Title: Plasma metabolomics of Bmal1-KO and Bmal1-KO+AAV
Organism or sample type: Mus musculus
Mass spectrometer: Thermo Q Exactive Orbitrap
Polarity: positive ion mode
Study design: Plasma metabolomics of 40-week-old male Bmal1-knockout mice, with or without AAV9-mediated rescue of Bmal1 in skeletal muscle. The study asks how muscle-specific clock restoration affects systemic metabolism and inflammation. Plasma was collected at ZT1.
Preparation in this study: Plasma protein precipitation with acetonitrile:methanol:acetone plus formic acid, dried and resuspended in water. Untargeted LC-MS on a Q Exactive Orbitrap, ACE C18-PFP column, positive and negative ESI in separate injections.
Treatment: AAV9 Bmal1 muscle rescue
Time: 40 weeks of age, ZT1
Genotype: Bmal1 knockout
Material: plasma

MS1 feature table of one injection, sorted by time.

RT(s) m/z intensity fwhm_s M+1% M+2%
782 125.071 1.4e5 90 - -
783 81.521 2.9e5 2 - -
784 265.179 1.1e5 3 17 -
784 287.221 1.7e5 3 14 -
784 166.098 1.3e5 3 - -
784 299.257 1.2e5 3 22 -
785 255.193 1.4e5 3 16 -
785 233.210 3.1e5 3 13 -
786 185.153 8.3e5 5 12 -
786 167.143 4.0e5 4 12 -
786 558.294 2.5e5 6 36 -
786 111.541 1.3e5 19 - -
787 539.310 1.2e5 3 91 -
787 271.657 4.4e5 3 39 -
787 287.632 2.8e5 3 - -
787 288.633 1.2e5 3 - -
787 291.646 5.5e5 3 33 -
788 566.320 9.3e5 5 35 -
788 184.073 9.4e5 3 5 -
788 303.646 2.9e5 3 33 -
788 184.063 1.8e5 3 - -
788 283.657 1.5e5 3 49 -
788 299.632 1.2e5 3 - -
789 250.118 8.5e5 3 12 -
789 282.623 2.4e5 3 34 -
789 258.623 2.1e5 3 28 -
789 259.190 3.6e5 3 17 -
789 270.623 2.5e5 2 25 -
789 500.273 2.3e5 3 29 -
790 524.274 2.3e5 3 32 -
790 548.273 2.1e5 3 - -
790 783.571 1.3e5 25 - -
792 257.210 1.2e5 3 - -
792 140.068 7.8e5 2 6 -
792 156.042 1.2e5 2 - -
792 81.521 2.6e5 3 - -
792 182.985 1.2e5 99 - -
793 179.106 2.0e5 3 12 -
793 209.153 2.4e5 3 15 -
793 606.294 2.0e5 1 30 15
794 303.646 7.9e5 3 35 -
794 528.307 1.9e5 2 31 17
794 295.657 2.5e5 2 45 -
794 311.632 1.7e5 3 37 -
794 291.646 1.0e6 3 33 -
794 283.657 2.6e5 3 41 -
795 299.632 2.5e5 2 - -
795 563.312 1.7e5 3 57 -
795 239.127 1.6e5 3 - -
796 551.311 2.4e5 3 - -
796 184.073 2.5e5 4 - -
796 272.159 2.7e5 5 - -
796 289.631 1.4e5 5 23 -
796 539.310 3.7e5 4 70 -
796 84.064 3.0e5 5 - -
796 288.633 2.7e5 5 - -
796 81.521 2.1e5 2 - -
796 531.320 1.6e5 4 74 -
796 288.651 1.5e5 3 - -
796 287.632 5.4e5 5 - -
796 502.331 1.6e5 3 49 -
796 551.811 1.3e5 3 - -
797 547.298 1.3e5 3 51 -
797 289.132 1.6e5 4 - -
797 271.657 6.2e5 5 - -
797 288.134 1.8e5 5 - -
797 272.657 1.5e5 3 37 -
797 287.129 1.4e5 4 - -
798 431.315 3.3e5 3 36 -
799 269.258 4.4e5 5 - -
799 99.531 7.5e5 24 - -
800 558.294 3.1e5 6 36 14
800 197.153 3.1e5 7 13 -
800 610.306 1.2e5 5 29 -
800 253.179 2.3e5 4 17 -
801 504.307 1.4e5 3 28 -
801 135.101 1.2e5 27 - -
801 570.353 5.2e5 3 29 6
801 95.044 1.6e5 25 - -
802 105.110 1.5e5 12 - -
802 528.307 1.6e5 3 28 -
802 454.291 5.0e5 3 23 -
802 370.294 4.2e5 3 22 -
803 99.081 1.1e5 94 - -
803 125.986 2.1e5 23 - -
803 258.278 1.9e5 3 - -
803 151.035 1.7e5 22 - -
804 81.521 2.6e5 9 - -
804 259.190 5.2e5 3 15 -
804 129.054 4.2e5 3 6 -
804 147.065 3.4e5 3 7 -
804 101.060 2.1e5 26 - -
804 111.044 1.9e5 3 - -
804 281.172 1.5e5 3 14 -
805 267.171 4.8e5 3 13 -
805 211.109 1.4e5 3 - -
806 508.339 5.4e5 5 28 -
806 269.258 5.1e5 5 18 -
806 82.538 3.4e5 12 - -
806 140.068 9.9e5 10 5 -
806 124.087 5.7e5 14 - -
806 102.536 2.1e5 23 - -
806 122.547 3.5e5 24 - -
806 167.012 3.3e5 22 - -
808 81.521 2.6e5 4 - -
808 156.042 1.9e5 9 - -
808 193.122 1.3e5 8 13 -
808 592.335 2.4e5 3 29 -
808 506.359 1.2e5 4 - -
809 570.354 1.1e6 3 34 7
809 528.307 1.7e5 3 29 -
809 554.286 1.6e5 3 33 -
809 504.307 2.3e5 4 28 -
809 94.546 1.3e5 25 - -
810 200.200 1.5e5 5 13 -
810 227.200 3.0e5 15 13 -
811 149.059 2.6e5 3 - -
811 121.028 1.4e5 3 - -
811 123.080 1.3e5 22 - -
811 178.567 1.3e5 3 32 -
811 586.308 1.2e5 5 - -
812 288.661 1.2e5 4 - -
812 534.294 3.0e5 5 - -
812 184.073 5.4e5 4 5 -
812 267.646 3.2e5 3 25 -
812 288.159 4.3e5 4 6 -
812 991.670 3.7e5 2 53 17
812 280.171 2.2e5 4 43 -
812 296.145 1.6e5 3 - -
813 494.323 1.7e5 1 - -
814 476.274 1.8e5 3 - -
815 480.307 5.1e5 3 27 6
816 99.512 1.2e5 26 - -
816 269.209 1.1e5 5 17 -
816 570.353 5.1e5 4 34 -
816 82.538 3.1e5 11 - -
816 528.307 2.5e5 3 31 -
816 247.226 1.6e5 3 - -
816 809.585 1.2e5 22 - -
817 808.581 2.4e5 22 - -
817 81.521 2.3e5 8 - -
817 584.309 1.4e5 4 31 -
817 124.087 5.8e5 6 - -
817 211.169 2.7e5 5 15 -
817 300.289 1.3e5 3 21 -
817 109.522 1.3e5 24 - -
817 292.654 2.2e5 4 39 -
817 352.305 1.3e5 3 25 -
818 279.231 3.1e5 3 19 -
818 780.549 1.2e5 21 51 -
819 279.158 3.3e5 3 15 -
819 167.033 2.5e5 3 9 -
819 149.023 5.0e5 4 9 -
819 156.042 1.2e5 6 - -
819 101.071 2.2e5 25 - -
819 182.985 1.6e5 23 - -
819 125.071 1.5e5 23 - -
820 337.103 1.6e5 2 21 -
820 810.596 1.4e5 24 - -
820 149.059 2.7e5 3 12 -
820 586.308 1.2e5 1 31 -
820 315.121 1.2e5 2 - -
821 534.295 3.3e5 11 27 12
821 225.148 1.2e5 3 - -
821 197.189 1.8e5 3 14 -
822 84.064 2.9e5 4 - -
822 396.311 2.0e5 3 30 -
822 515.813 3.4e5 4 - -
823 267.646 6.6e5 6 - -
823 276.651 4.7e5 6 27 -
823 288.661 2.8e5 5 - -
823 181.158 4.5e5 5 16 -
823 289.176 5.5e5 5 21 -
823 507.821 1.7e5 4 - -
823 300.683 1.6e5 6 - -
823 184.073 3.3e5 5 - -
823 478.323 2.4e5 2 - -
823 523.299 2.3e5 5 - -
823 268.147 1.7e5 5 - -
823 399.249 8.3e5 3 21 -
823 515.310 5.4e5 5 17 -
823 297.146 1.4e5 6 - -
824 507.321 2.1e5 5 - -
824 524.298 1.3e5 4 - -
824 523.797 1.2e5 4 - -
824 297.165 3.2e5 5 39 -
824 280.171 1.8e5 5 17 -
824 289.677 2.2e5 6 - -
824 81.521 1.8e5 2 - -
824 288.159 7.9e5 6 - -
824 296.145 6.8e5 6 34 -
825 975.635 1.7e5 3 45 -
825 277.154 1.2e5 3 - -
826 89.507 1.4e5 2 - -
826 90.526 6.4e5 48 - -
827 81.521 1.7e5 2 - -
827 81.521 2.1e5 4 - -
828 281.246 1.8e5 3 22 -
829 99.531 6.1e5 33 - -
829 586.308 1.3e5 4 29 -
831 102.536 1.6e5 8 - -
831 94.045 8.9e5 53 - -
831 540.364 6.8e5 3 28 6
831 140.068 5.0e5 5 6 -
831 122.547 3.6e5 8 - -
831 572.369 2.3e5 5 - -
831 95.044 1.5e5 44 - -
831 780.549 1.4e5 5 - -
831 441.335 1.9e5 3 35 -
831 239.163 5.5e5 3 15 -
832 89.507 1.6e5 6 - -
833 255.231 1.5e5 3 15 -
833 279.101 3.1e5 3 19 -
834 301.167 1.2e5 4 - -
834 289.659 2.2e5 3 31 -
834 541.327 1.8e5 4 - -
834 525.362 5.4e5 4 13 -
835 288.640 6.0e5 4 28 11
835 302.184 1.2e5 4 51 -
835 280.654 8.9e5 5 29 -
835 81.521 1.5e5 2 - -
835 289.142 1.9e5 5 - -
836 560.310 3.0e5 8 - -
837 302.304 1.3e5 4 21 -
838 327.231 2.3e5 3 26 -
839 572.369 5.4e5 3 38 8
839 81.521 1.9e5 6 - -
840 504.341 1.9e5 4 29 -
840 389.110 2.1e5 3 36 23
840 411.092 1.2e5 3 38 24
841 371.100 1.4e5 3 38 24
841 506.322 1.2e5 3 31 -
841 548.369 5.2e5 4 32 7
842 284.161 1.4e5 3 21 -
842 266.210 1.3e5 3 - -
842 151.035 1.3e5 43 14 -
842 259.109 1.2e5 3 18 -
842 252.195 1.2e5 3 - -
842 151.075 5.9e5 3 8 -
842 209.153 2.2e5 4 13 -
843 241.215 1.9e5 22 - -
843 89.507 1.9e5 14 - -
843 167.012 2.2e5 51 - -
843 81.521 1.8e5 34 - -
843 119.090 1.8e5 55 - -
844 125.986 1.5e5 51 - -
845 600.466 1.7e5 4 34 -
845 237.184 1.3e5 4 - -
845 82.538 2.2e5 45 - -
848 556.440 3.8e5 4 34 7
850 508.375 7.1e5 4 30 -
850 532.336 1.7e5 4 28 -
850 570.351 5.6e5 4 33 7
850 372.309 5.5e5 3 22 3
850 327.077 1.5e5 3 18 -
852 512.414 6.7e5 4 28 6
854 249.184 2.4e5 3 20 -
854 261.242 1.9e5 3 15 -
856 468.388 8.1e5 4 28 6
856 363.219 1.3e5 3 20 -
857 532.336 6.5e5 4 30 5
857 89.507 2.7e5 10 - -
857 242.283 1.3e5 6 16 -
857 89.507 3.0e5 3 - -
858 221.117 5.3e5 3 14 -
858 277.179 1.9e5 3 19 -
859 213.184 5.4e5 6 13 -
859 195.174 1.8e5 6 - -
860 424.362 1.0e6 4 25 4
860 429.317 1.1e5 4 29 -
862 207.174 7.3e5 3 15 -
862 89.507 3.3e5 3 - -
862 284.221 3.3e5 3 20 -
862 267.194 2.2e5 3 19 -
862 259.190 2.0e5 3 13 -
862 185.117 1.3e5 24 - -
863 163.075 1.2e5 6 - -
864 89.507 3.3e5 2 - -
864 380.336 8.7e5 4 22 3
864 363.309 2.9e5 4 21 -
864 536.369 2.1e5 5 30 -
864 261.242 1.4e5 3 16 -
865 219.174 8.2e5 4 15 -
865 482.323 2.8e5 3 30 -
865 195.122 2.3e5 10 - -
866 398.325 5.8e5 4 27 5
866 281.258 1.1e5 4 - -
867 269.246 1.9e5 3 19 -
868 89.507 3.3e5 2 - -
869 336.309 4.4e5 4 - -
869 151.096 4.0e5 4 8 -
870 89.507 3.9e5 3 - -
872 255.231 1.4e5 26 17 -
873 89.507 4.4e5 3 - -
873 283.262 1.5e5 3 26 -
874 227.200 5.8e5 5 13 -
876 297.241 1.2e5 5 23 -
876 107.070 1.4e5 5 - -
877 614.482 1.2e5 5 42 -
877 504.305 1.8e5 3 25 -
877 353.267 4.5e5 3 25 -
878 277.179 1.9e5 3 20 -
878 780.549 2.7e5 51 - -
879 365.134 2.0e5 7 - -
879 324.289 1.3e5 3 21 -
880 310.161 2.3e5 5 26 9
880 89.507 5.4e5 3 - -
880 570.456 3.3e5 4 - -
880 319.283 2.0e5 7 23 -
880 184.073 1.3e5 4 - -
880 781.552 1.3e5 47 - -
880 562.325 1.2e5 4 31 -
880 804.548 1.2e5 51 - -
881 90.507 1.4e5 19 - -
882 343.153 4.5e5 7 21 -
882 360.179 1.8e5 6 23 -
882 163.075 7.9e5 7 13 -
882 330.335 3.6e5 4 26 -
882 89.507 5.2e5 2 - -
883 448.341 2.4e5 4 31 -
883 508.339 1.2e5 3 25 -
883 89.507 5.4e5 1 - -
884 90.507 1.5e5 2 - -
884 526.430 6.3e5 5 32 6
885 89.507 5.1e5 2 - -
886 424.362 1.3e5 3 - -
886 550.385 4.2e5 4 30 7
887 156.042 1.5e5 7 - -
887 140.068 1.0e6 50 - -
887 783.570 4.7e5 18 - -
887 761.585 3.1e5 12 28 6
887 802.594 2.6e5 8 49 -
887 223.096 1.2e5 4 - -
888 808.581 5.9e5 40 50 -
888 806.565 2.2e5 40 - -
888 442.406 2.0e5 22 33 -
888 89.507 6.8e5 2 - -
888 165.091 2.1e5 4 - -
888 90.507 1.7e5 7 - -
888 206.166 1.2e5 3 - -
888 228.194 1.2e5 31 - -
888 335.124 1.6e5 3 24 -
889 91.054 2.7e5 3 10 -
889 84.064 2.6e5 6 - -
889 89.507 5.7e5 1 - -
889 190.049 1.6e5 3 - -
889 301.140 4.0e5 4 18 -
889 562.325 2.9e5 10 31 -
889 135.101 1.2e5 199 - -
890 275.257 3.0e5 3 24 -
890 90.526 2.3e5 2 - -
891 468.343 2.0e5 4 37 -
891 527.378 7.8e5 5 - -
891 302.175 1.8e5 7 - -
891 309.163 1.6e5 4 - -
891 320.167 2.3e5 6 - -
891 289.647 2.0e5 3 - -
892 309.664 1.3e5 6 - -
892 551.330 4.8e5 5 61 -
892 330.674 2.5e5 6 - -
892 311.162 3.2e5 6 - -
892 281.661 1.8e5 5 - -
892 303.192 1.4e5 5 - -
892 443.334 2.2e5 5 29 -
892 421.350 2.0e5 5 23 -
892 331.675 1.9e5 7 32 -
893 543.343 1.3e5 4 53 -
893 89.507 5.7e5 4 - -
893 548.356 2.3e5 10 - -
894 439.381 4.6e5 5 - -
894 239.148 1.3e5 5 - -
894 89.507 5.9e5 1 - -
894 90.526 1.9e5 2 - -
896 463.130 2.3e5 3 38 25
896 90.526 2.0e5 23 - -
896 445.118 1.6e5 3 - -
896 329.267 4.6e5 3 23 -
896 336.309 1.4e5 4 30 -
896 90.507 1.6e5 5 - -
896 311.257 1.9e5 3 19 -
897 285.289 1.8e5 3 16 -
897 377.325 5.4e5 5 - -
897 195.122 3.4e5 6 - -
897 99.014 1.6e5 33 - -
897 302.656 1.7e5 4 - -
897 399.307 1.4e5 5 28 -
897 572.367 6.6e5 4 32 -
898 395.355 4.1e5 5 - -
898 89.507 6.6e5 1 - -
898 378.328 1.3e5 5 - -
899 122.547 1.2e5 16 - -
901 403.283 1.9e5 2 30 -
901 89.507 6.2e5 3 - -
902 275.257 2.1e5 3 21 -
902 285.289 1.9e5 3 22 -
903 333.299 3.9e5 5 22 -
903 269.246 1.2e5 14 18 -
903 151.096 8.1e5 5 - -
904 89.507 6.4e5 3 - -
905 109.023 4.7e5 66 - -
